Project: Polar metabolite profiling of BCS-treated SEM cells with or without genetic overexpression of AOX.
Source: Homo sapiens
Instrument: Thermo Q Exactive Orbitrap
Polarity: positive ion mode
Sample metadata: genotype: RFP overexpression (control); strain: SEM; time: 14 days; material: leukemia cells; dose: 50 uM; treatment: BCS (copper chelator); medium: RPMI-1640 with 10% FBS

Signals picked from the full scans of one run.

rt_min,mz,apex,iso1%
7.57,192.108,2.6e7,-
7.57,174.084,5.8e6,-
7.57,145.099,5.0e6,-
7.57,130.067,1.7e6,-
7.57,191.105,1.7e6,-
7.60,170.092,3.1e6,9
7.60,256.092,2.1e6,10
7.62,122.081,1.1e6,5
7.62,128.070,6.3e5,-
7.65,130.159,1.0e6,-
7.70,206.102,4.2e6,9
7.82,120.065,3.1e6,-
7.85,162.112,1.5e7,7
7.87,274.103,6.2e5,10
7.90,146.117,3.3e6,7
8.05,175.107,2.5e6,8
8.13,166.053,6.6e6,6
8.13,198.089,1.2e6,6
8.13,172.067,9.9e5,-
8.13,203.066,9.8e5,8
8.18,306.128,9.5e5,12
8.20,102.127,8.3e5,-
8.23,204.086,3.4e6,10
8.23,186.076,6.2e5,-
8.25,247.057,1.3e7,7
8.25,74.096,4.7e6,5
8.25,269.039,4.0e6,5
8.25,438.098,2.1e6,15
8.25,344.089,1.1e6,16
8.25,173.020,8.2e5,-
8.25,232.081,7.7e5,9
8.25,285.012,6.8e5,-
8.28,192.050,5.2e7,-
8.28,212.095,1.9e7,7
8.28,323.011,4.8e6,7
8.28,210.060,3.2e6,6
8.28,319.004,1.9e6,10
8.28,190.034,1.8e6,-
8.28,225.071,1.7e6,7
8.28,171.112,1.6e6,-
8.28,202.034,1.6e6,-
8.28,104.070,1.5e6,5
8.28,208.045,1.4e6,-
8.28,209.076,1.3e6,9
8.28,205.068,1.2e6,6
8.28,344.992,8.9e5,-
8.28,239.138,8.2e5,13
8.28,183.086,7.0e5,-
8.28,173.055,6.7e5,-
8.30,717.054,1.5e6,7
8.30,336.051,1.2e6,-
8.30,342.042,8.1e5,-
8.30,448.048,7.6e5,-
8.30,285.046,6.8e5,-
8.33,709.066,1.3e6,8
8.33,444.054,9.9e5,-
8.33,499.055,7.9e5,-
8.35,174.039,9.6e6,8
8.35,337.030,4.1e6,14
8.35,193.053,3.6e6,-
8.35,713.060,3.1e6,7
8.35,711.063,2.8e6,8
8.35,338.049,2.5e6,-
8.35,340.045,2.0e6,-
8.35,214.032,1.7e6,6
8.35,319.018,1.3e6,15
8.35,446.051,1.1e6,-
8.35,338.340,1.1e6,-
8.35,156.029,9.7e5,-
8.35,293.097,9.0e5,10
8.35,179.040,8.8e5,-
8.35,177.043,8.8e5,-
8.35,191.066,8.5e5,7
8.35,146.044,8.2e5,-
8.35,148.060,8.2e5,-
8.35,263.075,6.9e5,14
8.38,232.042,4.4e6,6
8.38,257.076,8.2e5,-
8.38,250.091,6.4e5,12
8.40,230.026,1.5e6,8
8.43,258.109,1.2e6,11
8.55,141.999,8.6e5,-
8.60,203.066,7.5e5,8
8.63,102.055,1.9e6,4
8.63,332.094,1.1e6,10
8.63,274.091,7.4e5,12
8.65,120.065,1.0e7,4
8.65,125.076,4.9e6,-
8.65,310.112,1.5e6,13
8.65,74.060,1.1e6,-
8.65,78.067,6.2e5,-
8.68,132.065,5.1e7,-
8.68,156.076,4.4e6,-
8.68,86.060,9.3e5,10
8.78,132.065,7.6e7,6
8.78,86.060,1.9e6,5
8.80,94.062,1.7e6,-
8.80,355.066,1.4e6,13
8.80,114.055,6.3e5,-
8.83,132.076,2.7e7,5
